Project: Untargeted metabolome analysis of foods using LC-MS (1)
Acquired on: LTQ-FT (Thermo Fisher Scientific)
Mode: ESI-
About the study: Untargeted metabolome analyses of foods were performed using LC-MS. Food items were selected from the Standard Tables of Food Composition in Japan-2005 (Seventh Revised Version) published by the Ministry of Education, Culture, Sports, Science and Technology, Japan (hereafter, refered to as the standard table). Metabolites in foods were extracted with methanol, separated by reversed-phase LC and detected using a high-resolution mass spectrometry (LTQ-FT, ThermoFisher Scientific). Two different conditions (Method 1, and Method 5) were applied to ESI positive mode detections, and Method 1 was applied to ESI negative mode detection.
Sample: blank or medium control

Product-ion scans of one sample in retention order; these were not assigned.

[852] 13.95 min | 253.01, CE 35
207.00 : 100
209.04 : 8
234.99 : 5

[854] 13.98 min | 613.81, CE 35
241.54 : 13
307.68 : 10
466.19 : 12
519.11 : 36
525.97 : 44
567.67 : 100
568.35 : 5
569.72 : 13
577.11 : 20
577.84 : 13
581.04 : 6
584.77 : 26
590.24 : 48
595.83 : 86
605.71 : 9
613.78 : 23

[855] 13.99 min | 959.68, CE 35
871.98 : 38
939.46 : 26
953.82 : 100

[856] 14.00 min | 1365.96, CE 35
1307.44 : 100

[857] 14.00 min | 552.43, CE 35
252.16 : 49
292.90 : 56
339.12 : 14
396.96 : 15
402.08 : 23
439.16 : 11
463.96 : 8
478.76 : 27
483.72 : 23
487.41 : 27
489.90 : 9
494.18 : 32
505.83 : 69
506.51 : 31
508.48 : 84
520.91 : 8
529.09 : 25
531.05 : 7
534.65 : 100
543.80 : 71

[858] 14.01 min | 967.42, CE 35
730.63 : 33
805.87 : 45
807.06 : 100
905.67 : 23
913.56 : 40
948.20 : 43
949.80 : 12

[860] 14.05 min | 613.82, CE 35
467.76 : 91
502.85 : 81
551.78 : 33
552.85 : 44
558.73 : 25
567.77 : 100
584.31 : 34
596.50 : 34

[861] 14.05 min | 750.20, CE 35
653.79 : 12
703.82 : 100
704.85 : 45
727.23 : 93
731.64 : 26
733.66 : 12
734.74 : 92
742.83 : 51
750.21 : 53

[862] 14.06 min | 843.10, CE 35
769.96 : 92
778.85 : 100
796.88 : 37
824.47 : 51

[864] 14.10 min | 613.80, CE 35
496.86 : 92
515.10 : 31
551.67 : 33
569.65 : 15
570.57 : 63
590.88 : 64
591.91 : 100
595.85 : 67
596.93 : 51

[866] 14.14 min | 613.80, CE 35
551.74 : 8
566.12 : 20
567.68 : 65
569.29 : 51
585.41 : 36
590.13 : 23
594.80 : 33
595.75 : 100
596.71 : 13
599.38 : 84
604.63 : 18

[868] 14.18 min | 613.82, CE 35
523.48 : 35
567.24 : 29
568.32 : 89
570.92 : 100
586.76 : 76
590.41 : 89
595.84 : 54
604.22 : 28
607.39 : 41

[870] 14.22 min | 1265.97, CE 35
1005.95 : 27
1106.02 : 100

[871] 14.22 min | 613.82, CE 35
341.14 : 14
568.39 : 90
585.90 : 17
590.58 : 9
594.61 : 19
595.35 : 13
597.18 : 15
604.29 : 100
605.55 : 27
607.55 : 16

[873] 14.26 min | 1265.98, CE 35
1005.75 : 8
1006.43 : 6
1106.08 : 100

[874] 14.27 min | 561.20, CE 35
423.24 : 8
439.11 : 19
471.78 : 47
487.91 : 7
493.81 : 17
499.95 : 18
506.62 : 11
514.98 : 93
516.15 : 15
517.48 : 22
521.36 : 55
542.80 : 25
544.88 : 26
546.85 : 18
552.28 : 100

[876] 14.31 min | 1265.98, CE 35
876.16 : 15
1006.06 : 9
1105.92 : 100

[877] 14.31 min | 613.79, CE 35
466.83 : 95
522.98 : 59
544.96 : 79
545.99 : 23
549.74 : 100
554.44 : 64
568.39 : 71
569.09 : 70
580.95 : 50
583.18 : 35
595.86 : 37
604.74 : 89

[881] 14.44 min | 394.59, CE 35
157.05 : 11
321.07 : 12
348.85 : 5
350.87 : 23
351.66 : 7
364.96 : 14
376.94 : 100
377.67 : 18
385.81 : 18

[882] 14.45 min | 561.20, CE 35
305.00 : 21
435.94 : 7
487.79 : 25
492.58 : 20
497.70 : 22
507.11 : 9
514.93 : 27
515.97 : 24
516.69 : 10
533.10 : 8
538.93 : 17
542.74 : 100
558.93 : 8

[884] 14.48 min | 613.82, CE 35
522.94 : 28
543.26 : 100
552.97 : 21
567.97 : 30
569.61 : 14
585.83 : 22
590.85 : 78
595.75 : 80

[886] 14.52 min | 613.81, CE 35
552.29 : 30
567.00 : 8
569.58 : 10
581.56 : 43
585.39 : 100
588.64 : 18
598.45 : 16

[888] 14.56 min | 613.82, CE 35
512.91 : 25
526.39 : 20
545.45 : 7
546.09 : 14
570.78 : 45
590.46 : 27
595.61 : 6
597.05 : 19
598.80 : 100

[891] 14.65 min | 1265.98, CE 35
867.97 : 6
1106.04 : 100

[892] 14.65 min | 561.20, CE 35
498.91 : 22
514.97 : 42
516.95 : 12
517.68 : 17
538.34 : 16
542.67 : 85
543.62 : 100
545.60 : 16
552.66 : 36
553.40 : 19

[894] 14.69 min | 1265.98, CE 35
1005.90 : 31
1106.05 : 100
1245.70 : 15
1266.20 : 7

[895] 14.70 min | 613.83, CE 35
480.61 : 27
517.04 : 4
551.32 : 15
567.78 : 5
569.64 : 5
570.55 : 73
575.99 : 8
581.90 : 20
591.14 : 36
595.77 : 18
596.69 : 100
605.21 : 29

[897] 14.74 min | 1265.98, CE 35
1005.85 : 11
1106.05 : 100

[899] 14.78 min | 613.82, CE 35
385.44 : 20
478.01 : 29
516.77 : 24
567.60 : 100

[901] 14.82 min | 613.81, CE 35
330.97 : 31
372.99 : 31
523.68 : 45
525.70 : 21
528.23 : 25
567.69 : 100
570.10 : 47
570.83 : 42
573.05 : 77
574.28 : 31
590.63 : 97
598.66 : 26
604.78 : 84

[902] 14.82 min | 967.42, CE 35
806.16 : 17
807.16 : 100
879.63 : 16
920.67 : 14
948.31 : 18
949.22 : 19

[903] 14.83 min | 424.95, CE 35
319.05 : 19
335.15 : 21
353.27 : 33
357.10 : 54
378.20 : 57
378.85 : 7
380.82 : 10
392.99 : 58
401.36 : 32
406.82 : 100
408.92 : 35
415.68 : 55
424.83 : 10

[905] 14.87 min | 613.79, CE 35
513.64 : 100
553.57 : 17
567.77 : 46
569.92 : 10
570.94 : 43
596.44 : 25
604.41 : 78

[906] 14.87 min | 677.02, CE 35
321.01 : 23
326.34 : 25
590.84 : 30
602.69 : 49
604.80 : 31
616.89 : 23
630.69 : 100
631.87 : 57
654.46 : 12
658.73 : 47
668.53 : 18
677.41 : 33

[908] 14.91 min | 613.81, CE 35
484.70 : 18
523.94 : 19
557.32 : 10
567.14 : 23
567.97 : 98
570.15 : 13
591.01 : 100
591.97 : 6
596.01 : 17
604.00 : 22
613.78 : 12

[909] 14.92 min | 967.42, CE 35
806.00 : 59
807.17 : 100
864.11 : 25
926.04 : 20
967.07 : 8

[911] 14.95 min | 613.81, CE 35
298.34 : 29
492.13 : 11
528.73 : 15
565.49 : 40
582.25 : 100
591.25 : 40
595.81 : 43
605.43 : 33
613.70 : 81

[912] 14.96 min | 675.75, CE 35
607.29 : 29
627.71 : 47
646.88 : 84
657.74 : 44
661.82 : 36
675.43 : 100

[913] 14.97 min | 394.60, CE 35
305.80 : 12
320.97 : 17
331.97 : 46
349.16 : 100
371.30 : 45
376.03 : 80
376.92 : 24

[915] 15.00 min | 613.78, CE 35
523.92 : 44
527.27 : 20
529.95 : 100
557.71 : 54
558.71 : 84
566.82 : 59
568.06 : 25
570.82 : 45
582.83 : 56
585.10 : 22
590.86 : 69
595.79 : 67
599.93 : 63
604.22 : 53
